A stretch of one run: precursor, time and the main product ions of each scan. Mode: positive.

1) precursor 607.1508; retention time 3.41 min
mz, I(rel) %
121.073, 4
204.045, 14
226.026, 7
279.088, 10
280.090, 4
291.068, 5
301.073, 100
302.075, 33
303.078, 7
319.075, 7
329.066, 8
389.032, 5
459.004, 4

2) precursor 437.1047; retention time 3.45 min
mz, I(rel) %
97.944, 15
124.095, 34
156.014, 19
186.034, 18
206.037, 15
279.092, 100
280.095, 20
281.088, 24
298.063, 25
299.059, 16
317.031, 23
317.057, 12
319.067, 13
335.043, 29
336.050, 19
337.042, 12
353.009, 18
371.068, 61
372.066, 14
374.424, 14
379.089, 12
394.081, 13

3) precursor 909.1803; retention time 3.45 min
mz, I(rel) %
252.020, 7
279.093, 21
301.074, 14
323.054, 9
355.008, 7
389.034, 7
391.035, 8
421.330, 6
465.074, 8
595.114, 21
596.125, 10
597.121, 8
613.129, 100
614.134, 29
615.130, 24
617.121, 8
631.143, 41
632.079, 7
632.142, 19
632.639, 6
633.079, 16
728.636, 6

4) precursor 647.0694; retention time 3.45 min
mz, I(rel) %
156.015, 33
212.988, 14
279.092, 100
280.094, 19
286.056, 12
305.022, 21
307.025, 15
353.082, 12
367.172, 12
368.985, 37
369.985, 30
370.980, 30
386.995, 70
388.990, 20
389.042, 13
392.117, 17
409.130, 22
454.071, 15
474.973, 16
595.109, 13
611.087, 24
612.093, 15

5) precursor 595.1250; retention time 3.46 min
mz, I(rel) %
116.079, 18
204.053, 15
281.096, 8
301.088, 9
317.049, 100
318.050, 25
319.042, 15
320.187, 12
320.226, 8
329.062, 11
336.063, 11
389.034, 12
395.013, 9
424.986, 9
433.044, 11
474.969, 13
480.992, 12
504.952, 8
506.986, 9
508.989, 9
509.698, 12
547.032, 8

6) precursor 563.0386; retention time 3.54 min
mz, I(rel) %
108.051, 6
116.031, 5
156.016, 23
199.967, 5
270.931, 4
271.032, 16
273.029, 8
293.015, 100
294.016, 16
295.015, 8
310.981, 5
311.023, 5
326.988, 4
344.999, 9
345.064, 4
363.011, 14

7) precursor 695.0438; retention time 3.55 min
mz, I(rel) %
156.016, 20
271.034, 100
272.036, 16
273.030, 11
425.023, 4
579.005, 29
580.006, 7
581.000, 6
597.014, 38
598.013, 8
599.011, 10
600.013, 5

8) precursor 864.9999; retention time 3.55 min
mz, I(rel) %
342.952, 5
360.970, 7
406.919, 5
457.980, 5
481.967, 6
482.983, 5
519.922, 5
592.980, 15
594.976, 100
595.978, 40
596.971, 25
597.980, 5
612.985, 24
613.982, 14

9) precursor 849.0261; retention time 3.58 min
mz, I(rel) %
156.018, 10
271.032, 79
303.067, 9
308.988, 100
309.027, 11
309.033, 10
309.992, 9
310.982, 22
461.993, 10
462.561, 9
463.008, 11
473.510, 9
480.086, 9
521.964, 10
524.993, 9
579.000, 9
579.040, 13
579.997, 9
584.148, 15
588.745, 10
597.011, 20
598.007, 9

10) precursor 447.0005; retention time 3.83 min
mz, I(rel) %
92.056, 18
94.076, 14
108.052, 17
156.015, 100
158.005, 8
172.038, 9
285.020, 29
286.022, 12
287.024, 17
300.110, 10
313.001, 11
314.001, 17
314.677, 8
314.998, 19
322.971, 28
340.976, 26
344.972, 8
358.990, 56
362.085, 9
376.998, 48
378.004, 8
378.999, 40

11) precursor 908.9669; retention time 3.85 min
mz, I(rel) %
106.061, 10
157.027, 9
285.023, 14
287.014, 10
309.003, 21
394.911, 9
453.945, 9
471.903, 8
607.002, 9
608.974, 10
620.961, 11
621.940, 12
622.859, 10
622.952, 100
623.949, 13
624.947, 46
625.089, 10
625.954, 13
626.945, 20
640.962, 17
642.954, 13
669.039, 9

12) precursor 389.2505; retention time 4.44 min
mz, I(rel) %
137.980, 13
149.030, 18
156.014, 15
189.050, 8
219.033, 10
257.067, 10
274.038, 10
290.108, 13
292.854, 13
307.148, 10
310.943, 12
319.096, 9
333.056, 21
349.034, 10
367.030, 11
371.239, 9
377.265, 13
385.040, 15
386.045, 9
387.206, 13
387.257, 10
389.249, 100

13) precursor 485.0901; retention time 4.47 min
mz, I(rel) %
112.854, 7
155.081, 12
156.015, 13
156.084, 21
173.083, 13
218.064, 9
245.105, 6
311.083, 100
312.081, 14
313.076, 14
313.124, 7
330.047, 8
331.063, 7
341.859, 7
349.034, 10
355.049, 7
367.036, 14
385.050, 41
385.131, 10
386.051, 6
387.039, 12
403.065, 9

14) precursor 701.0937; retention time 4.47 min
mz, I(rel) %
304.836, 6
310.246, 5
311.087, 7
329.081, 6
333.064, 41
334.067, 12
349.015, 6
355.045, 100
356.049, 26
357.033, 5
359.378, 6
367.039, 6
371.021, 5
373.057, 8
386.051, 5
387.048, 7
388.248, 5
393.116, 4
515.081, 5
659.036, 5
659.133, 6
660.097, 6

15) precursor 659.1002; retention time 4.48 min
mz, I(rel) %
219.104, 12
247.126, 14
273.992, 12
311.078, 17
312.072, 14
333.059, 9
334.058, 10
349.036, 100
350.043, 14
350.737, 13
351.040, 24
351.136, 13
351.184, 18
352.172, 10
367.034, 12
385.054, 12
388.079, 12
409.035, 10
521.053, 9
524.052, 11
556.991, 10
656.349, 12

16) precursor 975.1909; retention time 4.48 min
mz, I(rel) %
333.063, 21
334.068, 5
355.044, 100
356.049, 18
357.043, 4
662.094, 5
681.098, 4

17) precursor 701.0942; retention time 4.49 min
mz, I(rel) %
311.085, 4
333.065, 45
334.065, 16
355.046, 100
356.050, 12
357.041, 8
367.042, 5
659.103, 9

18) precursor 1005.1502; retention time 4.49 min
mz, I(rel) %
275.122, 14
303.075, 12
311.081, 13
311.150, 15
313.272, 11
333.065, 53
349.039, 14
355.049, 18
439.051, 11
472.128, 11
651.878, 13
659.005, 11
659.098, 100
660.098, 48
660.230, 11
661.106, 23
681.076, 15
688.095, 12
695.085, 23
696.074, 12
696.280, 14
701.051, 11

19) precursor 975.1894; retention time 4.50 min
mz, I(rel) %
207.999, 6
246.107, 5
273.071, 5
282.152, 5
333.063, 26
334.064, 5
336.062, 5
355.043, 100
356.044, 11
357.047, 7
373.075, 7
462.553, 5
501.305, 4
508.182, 5
517.790, 5
564.998, 4
661.087, 5
665.125, 5
688.114, 5
757.961, 4
781.548, 5
968.933, 5

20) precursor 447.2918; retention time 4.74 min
mz, I(rel) %
93.077, 9
98.982, 9
165.025, 12
175.037, 12
216.909, 12
222.943, 13
246.982, 11
262.955, 16
286.894, 11
311.203, 9
330.839, 12
344.935, 10
354.893, 11
362.944, 10
365.034, 15
386.045, 9
389.192, 10
390.841, 9
393.790, 12
427.268, 12
445.434, 11
447.291, 100

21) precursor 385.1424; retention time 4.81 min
mz, I(rel) %
91.952, 12
95.070, 15
114.098, 13
122.076, 17
124.097, 14
140.078, 13
143.167, 14
183.082, 14
186.031, 28
186.105, 14
197.096, 12
198.064, 16
198.104, 100
199.111, 30
200.118, 51
201.122, 13
205.051, 12
214.098, 94
215.101, 16
274.914, 12
319.159, 19
343.201, 12

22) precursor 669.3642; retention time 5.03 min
mz, I(rel) %
105.080, 9
107.874, 4
135.008, 5
136.929, 4
141.077, 5
162.094, 4
179.087, 4
189.020, 4
191.086, 4
215.021, 5
217.102, 4
228.984, 5
233.134, 24
278.191, 100
279.193, 24
280.226, 5
489.070, 5
581.825, 4

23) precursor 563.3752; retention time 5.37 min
mz, I(rel) %
130.131, 10
158.015, 9
188.143, 11
198.891, 9
263.074, 9
300.978, 10
326.988, 8
332.979, 9
380.880, 8
381.998, 11
385.826, 10
394.910, 9
405.830, 9
412.003, 10
412.762, 9
420.984, 9
427.905, 10
455.258, 10
469.113, 9
517.248, 10
530.080, 9
563.372, 100

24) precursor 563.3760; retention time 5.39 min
mz, I(rel) %
109.074, 9
117.077, 6
131.003, 8
191.045, 8
203.027, 7
243.154, 7
297.087, 6
300.854, 7
324.087, 10
336.919, 7
356.947, 6
363.971, 8
388.913, 10
398.982, 7
425.335, 8
427.313, 6
431.024, 6
435.928, 11
446.017, 7
509.878, 8
538.064, 8
563.376, 100

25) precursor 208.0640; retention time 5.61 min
mz, I(rel) %
87.086, 26
128.073, 24
151.069, 42
165.117, 20
184.115, 100
185.115, 27
191.176, 30
192.881, 23
199.985, 30
204.156, 32

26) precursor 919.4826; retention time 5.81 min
mz, I(rel) %
95.093, 91
204.096, 76
239.132, 64
260.116, 66
274.083, 88
283.078, 68
292.100, 100
319.196, 59
342.300, 78
467.070, 75
519.393, 64
568.714, 76
701.892, 71
746.920, 68
779.927, 71
791.534, 68
815.447, 67
830.015, 82
832.881, 67
857.959, 66
871.028, 67
917.083, 95

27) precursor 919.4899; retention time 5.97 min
mz, I(rel) %
121.040, 68
140.010, 79
182.043, 78
204.087, 61
222.110, 68
250.084, 62
269.239, 75
274.094, 100
292.099, 66
317.044, 74
337.211, 68
384.185, 66
397.273, 67
417.139, 79
422.908, 59
515.193, 82
548.527, 67
549.541, 59
590.812, 68
720.958, 67
727.056, 83
772.009, 70

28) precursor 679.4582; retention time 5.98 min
mz, I(rel) %
167.090, 7
184.071, 7
228.960, 7
239.144, 9
268.102, 9
336.121, 14
336.172, 9
337.133, 12
358.971, 9
363.016, 8
411.007, 8
424.758, 7
444.927, 7
483.359, 8
490.989, 7
514.855, 8
540.849, 7
613.932, 9
626.914, 7
656.267, 7
671.360, 7
679.459, 100

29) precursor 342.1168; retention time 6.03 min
mz, I(rel) %
81.092, 4
212.105, 4
213.110, 8
268.097, 100
269.099, 29
269.132, 5
274.051, 6
287.106, 5
305.086, 10
305.145, 5
314.045, 4
314.085, 11
316.083, 24
317.135, 4
319.094, 21
326.046, 7
328.102, 24
333.113, 10
334.056, 5
334.093, 16
335.095, 7
342.115, 19

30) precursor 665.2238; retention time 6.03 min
mz, I(rel) %
352.094, 100
353.097, 20
354.093, 10

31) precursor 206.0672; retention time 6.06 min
mz, I(rel) %
61.971, 29
111.087, 20
148.087, 30
149.073, 23
150.077, 73
154.072, 28
160.093, 34
165.066, 27
180.160, 20
184.120, 100
185.114, 22

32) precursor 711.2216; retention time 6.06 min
mz, I(rel) %
314.133, 4
336.119, 33
337.123, 13
338.126, 5
398.092, 76
399.093, 11
400.087, 6
416.019, 4
416.101, 100
416.150, 11
417.105, 20
418.108, 7
711.220, 11

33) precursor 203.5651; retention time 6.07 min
mz, I(rel) %
84.966, 21
97.999, 29
100.933, 13
128.062, 20
139.066, 35
152.978, 26
156.084, 33
173.153, 18
184.115, 100
185.113, 25
187.073, 43
196.111, 59

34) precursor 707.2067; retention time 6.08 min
mz, I(rel) %
182.043, 11
197.045, 15
242.197, 12
274.099, 15
275.092, 12
275.795, 14
333.116, 15
336.121, 100
337.124, 20
338.126, 12
370.068, 13
393.221, 10
393.249, 10
398.088, 95
402.986, 11
416.102, 89
416.157, 14
495.084, 11
534.547, 12
560.076, 12
647.359, 13
657.321, 13

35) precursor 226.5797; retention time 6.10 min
mz, I(rel) %
76.040, 70
81.078, 68
82.992, 100
84.964, 64
85.004, 52
98.983, 74
107.987, 80
123.018, 88
125.077, 88
125.099, 56
131.014, 65
131.981, 72
139.065, 60
172.048, 77
181.973, 95
184.113, 60
185.080, 58
185.129, 79
190.043, 52
204.821, 62
212.108, 65
213.119, 79

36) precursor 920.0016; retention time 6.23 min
mz, I(rel) %
186.080, 55
187.082, 70
192.074, 63
204.087, 93
205.094, 52
206.106, 66
256.076, 63
274.097, 100
292.100, 100
337.178, 55
367.157, 71
496.005, 61
528.178, 56
566.553, 54
573.370, 57
583.178, 54
657.243, 68
693.402, 67
713.611, 54
796.245, 56
798.720, 63
875.052, 59

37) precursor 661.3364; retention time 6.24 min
mz, I(rel) %
135.087, 100
136.087, 23
147.087, 19
173.102, 13
174.094, 11
191.105, 14
209.119, 86
210.124, 28
215.129, 12
280.116, 15
301.223, 12
318.121, 16
325.181, 24
326.180, 28
336.122, 14
424.815, 16
462.870, 16
473.852, 14
493.261, 78
493.335, 15
494.266, 17
506.983, 14

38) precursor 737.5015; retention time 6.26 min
mz, I(rel) %
86.104, 10
87.108, 10
130.054, 10
164.926, 9
177.033, 9
184.033, 11
184.076, 100
185.079, 9
323.858, 10
336.125, 11
368.922, 11
408.673, 11
531.537, 8
567.132, 8
602.056, 10
637.987, 11
679.171, 10
697.597, 9
699.300, 10
700.295, 10
716.535, 9
737.502, 81

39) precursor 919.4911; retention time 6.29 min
mz, I(rel) %
186.081, 53
204.084, 43
274.093, 100
275.094, 36
275.116, 58
293.106, 36
298.174, 39
366.134, 48
548.533, 52
549.538, 47
566.555, 39
595.251, 47
601.544, 39
628.703, 36
658.231, 48
702.994, 39
751.006, 38
773.524, 36
800.981, 39
830.933, 36
879.881, 37
917.650, 43

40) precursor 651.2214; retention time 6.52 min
mz, I(rel) %
161.010, 12
189.091, 9
226.946, 8
296.943, 13
329.914, 9
333.030, 12
336.121, 31
337.104, 100
338.108, 17
339.109, 10
346.879, 11
351.172, 9
354.080, 9
359.197, 9
360.887, 8
389.121, 8
417.192, 8
428.938, 8
433.019, 9
513.074, 10
560.091, 10
607.354, 8

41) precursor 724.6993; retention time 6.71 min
mz, I(rel) %
175.787, 14
182.021, 16
233.012, 13
256.089, 14
264.262, 14
274.090, 17
292.106, 17
332.152, 14
334.114, 20
337.131, 12
339.291, 100
340.282, 14
390.278, 58
413.271, 13
442.996, 12
462.280, 14
512.868, 13
551.473, 13
552.762, 13
587.536, 54
624.925, 13
710.537, 13

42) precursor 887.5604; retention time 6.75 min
mz, I(rel) %
93.078, 26
109.107, 14
120.084, 12
123.130, 12
171.122, 13
175.155, 12
203.182, 13
252.801, 11
287.247, 13
340.298, 10
341.305, 45
342.313, 12
395.310, 16
396.318, 10
471.220, 10
627.531, 100
628.534, 37
628.601, 10
629.538, 22
711.244, 10
741.079, 11
803.428, 13

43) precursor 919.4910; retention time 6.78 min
mz, I(rel) %
107.062, 23
138.062, 16
142.056, 16
164.923, 17
186.076, 15
197.048, 18
204.090, 38
215.077, 16
238.073, 15
274.091, 100
275.138, 16
276.095, 18
292.100, 46
366.147, 27
366.186, 19
367.136, 25
404.164, 25
454.145, 19
536.276, 17
546.586, 17
658.231, 18
833.506, 16

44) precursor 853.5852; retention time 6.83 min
mz, I(rel) %
112.069, 15
117.092, 15
130.054, 14
160.096, 13
175.144, 12
208.001, 13
278.167, 12
332.007, 14
336.115, 15
337.134, 13
389.109, 12
392.299, 29
408.853, 13
521.102, 11
619.979, 13
651.584, 17
667.584, 12
725.421, 13
757.583, 12
808.530, 15
849.664, 13
853.583, 100

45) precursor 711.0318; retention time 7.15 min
mz, I(rel) %
84.053, 13
167.039, 24
186.081, 14
187.079, 15
189.093, 11
196.059, 16
197.040, 11
200.875, 11
229.782, 12
232.084, 11
256.080, 18
264.267, 21
274.093, 100
275.094, 23
292.100, 55
293.110, 12
366.137, 18
388.874, 11
548.537, 35
593.061, 12
658.254, 12
669.774, 12

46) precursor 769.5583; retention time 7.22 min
mz, I(rel) %
81.078, 16
99.086, 12
106.011, 14
123.050, 13
135.116, 12
138.057, 12
146.986, 13
175.152, 13
185.145, 13
203.183, 21
204.096, 60
269.229, 13
330.274, 13
341.293, 23
412.213, 13
421.223, 13
422.229, 21
482.323, 14
627.532, 100
628.529, 33
629.549, 37
630.535, 19

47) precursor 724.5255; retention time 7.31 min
mz, I(rel) %
105.080, 10
107.096, 10
137.134, 10
155.041, 10
167.042, 14
180.050, 9
182.048, 9
184.065, 13
193.130, 8
274.096, 21
305.288, 15
306.876, 9
316.105, 12
334.123, 12
339.287, 100
339.350, 13
390.280, 18
419.263, 11
464.317, 12
503.234, 9
681.486, 10
710.577, 14

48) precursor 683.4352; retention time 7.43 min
mz, I(rel) %
68.023, 12
111.049, 10
133.091, 13
172.104, 13
264.268, 11
266.159, 9
299.201, 15
301.151, 10
315.732, 13
371.166, 13
384.071, 15
387.007, 16
414.990, 11
442.327, 11
482.896, 10
536.917, 11
560.063, 13
585.422, 10
610.096, 9
623.072, 10
658.331, 9
683.437, 100

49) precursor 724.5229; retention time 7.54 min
mz, I(rel) %
204.088, 10
265.253, 5
274.093, 29
275.094, 7
292.103, 10
305.283, 17
307.267, 6
316.108, 20
334.110, 8
339.289, 100
340.291, 9
390.189, 6
390.275, 24
462.291, 10
548.519, 6
587.541, 22
588.539, 7
681.477, 5
687.907, 6
699.999, 5
710.581, 9
724.527, 35

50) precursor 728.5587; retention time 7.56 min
mz, I(rel) %
93.082, 6
95.093, 10
121.106, 6
164.012, 5
184.077, 52
197.046, 4
247.246, 5
265.252, 5
292.298, 9
305.282, 6
339.289, 100
340.291, 21
390.275, 27
391.279, 9
587.539, 7

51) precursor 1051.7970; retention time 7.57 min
mz, I(rel) %
167.028, 6
275.096, 7
366.136, 8
537.393, 100
537.476, 7
537.761, 8
538.116, 6
538.396, 20
539.393, 15
541.006, 8
541.334, 6
547.174, 9
565.192, 7
604.531, 7
657.235, 6
740.534, 6
756.553, 7
833.616, 10
852.722, 6
892.871, 6
963.436, 9
1049.525, 7

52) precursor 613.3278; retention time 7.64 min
mz, I(rel) %
123.055, 12
124.045, 12
133.095, 12
138.059, 12
151.046, 12
186.081, 16
197.046, 30
204.092, 49
238.088, 15
256.081, 20
264.263, 26
274.090, 100
274.125, 11
275.098, 24
292.100, 34
366.136, 27
381.240, 11
530.527, 12
532.549, 14
548.546, 22
549.544, 11
613.330, 16

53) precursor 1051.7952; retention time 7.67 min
mz, I(rel) %
120.071, 10
182.190, 9
186.085, 8
283.961, 8
293.108, 7
366.150, 5
401.881, 6
428.913, 8
436.143, 6
504.925, 7
537.394, 100
538.398, 30
539.395, 11
541.018, 5
627.530, 6
657.238, 5
746.505, 7
750.579, 6
753.588, 7
756.530, 8
798.550, 7
1020.425, 6

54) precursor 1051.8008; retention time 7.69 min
mz, I(rel) %
286.991, 10
292.099, 9
293.208, 11
321.719, 10
393.301, 8
463.216, 9
489.110, 9
537.327, 10
537.394, 100
538.398, 33
539.395, 9
539.405, 12
578.512, 10
673.185, 11
697.565, 10
724.525, 10
753.578, 10
782.559, 21
870.442, 9
948.317, 9
952.460, 11
1012.474, 9

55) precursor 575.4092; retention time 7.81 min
mz, I(rel) %
169.084, 10
185.118, 12
258.164, 14
261.127, 10
283.255, 10
284.267, 15
285.239, 11
288.239, 12
293.207, 12
301.154, 10
303.116, 10
355.169, 15
377.125, 10
388.180, 8
405.296, 20
417.208, 10
464.076, 9
492.205, 12
497.249, 12
504.354, 8
568.794, 10
575.414, 100

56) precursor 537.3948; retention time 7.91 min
mz, I(rel) %
89.017, 9
211.099, 10
242.216, 9
249.092, 8
249.152, 10
275.169, 6
295.199, 10
297.091, 8
311.291, 7
321.395, 12
323.011, 12
335.185, 6
337.212, 9
343.225, 11
359.288, 10
378.119, 10
383.173, 7
391.156, 7
394.351, 8
395.350, 8
481.212, 9
537.394, 100

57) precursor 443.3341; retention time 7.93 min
mz, I(rel) %
111.108, 10
159.119, 12
164.930, 7
180.975, 10
184.074, 8
189.165, 9
199.042, 11
223.157, 9
233.972, 9
242.981, 8
243.220, 12
243.949, 7
252.002, 9
257.140, 9
312.168, 8
317.976, 8
392.982, 8
406.222, 9
407.144, 9
438.693, 12
440.502, 11
443.333, 100

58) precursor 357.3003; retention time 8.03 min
mz, I(rel) %
79.065, 13
113.086, 10
135.123, 14
139.085, 15
184.074, 14
185.075, 12
190.175, 9
221.242, 15
235.760, 12
249.114, 10
264.278, 9
265.281, 10
275.244, 12
289.225, 9
295.223, 11
303.238, 13
309.889, 9
310.309, 10
312.277, 10
338.088, 12
355.280, 100
357.305, 9

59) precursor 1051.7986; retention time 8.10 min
mz, I(rel) %
143.024, 5
205.106, 6
274.087, 8
432.490, 4
453.191, 4
515.396, 6
536.442, 5
537.393, 100
538.395, 56
538.465, 5
539.393, 16
540.399, 7
565.174, 7
757.544, 4
783.573, 5

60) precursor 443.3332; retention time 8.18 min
mz, I(rel) %
88.930, 14
115.979, 9
143.167, 8
179.896, 11
184.033, 10
195.066, 11
231.098, 11
243.973, 13
250.087, 10
259.114, 7
277.922, 11
284.951, 14
313.275, 8
333.103, 9
377.323, 7
399.273, 13
409.332, 7
419.253, 9
441.099, 15
441.299, 7
441.362, 6
443.332, 100

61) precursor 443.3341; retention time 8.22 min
mz, I(rel) %
91.014, 8
119.095, 8
121.103, 11
130.050, 8
133.109, 11
142.986, 10
143.089, 9
163.019, 10
164.151, 9
169.053, 9
188.100, 8
192.962, 8
230.045, 8
315.122, 7
321.206, 7
331.212, 8
359.040, 12
371.186, 8
401.162, 9
420.272, 8
421.197, 7
443.334, 100

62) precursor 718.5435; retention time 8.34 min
mz, I(rel) %
127.162, 23
184.079, 100
200.143, 16
204.085, 21
239.234, 18
264.265, 16
265.251, 15
274.093, 30
308.306, 17
337.284, 15
341.297, 18
366.147, 15
377.296, 17
413.283, 18
417.294, 16
453.255, 15
465.508, 17
575.504, 17
576.945, 16
577.456, 15
577.516, 61
578.525, 28

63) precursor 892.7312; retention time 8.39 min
mz, I(rel) %
262.246, 12
265.287, 11
315.054, 11
317.844, 12
338.281, 13
342.302, 19
377.301, 41
378.331, 34
379.334, 18
395.314, 13
537.393, 100
537.503, 11
538.396, 49
540.408, 11
625.104, 13
627.531, 16
628.542, 22
629.539, 18
651.514, 11
694.502, 11
756.573, 14
854.493, 15

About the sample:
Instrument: maXis
This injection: run type: pooled QC; method: C18 reverse phase, ESI positive, maXis impact HD
Data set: GF vs. SPF Mouse Duodenum
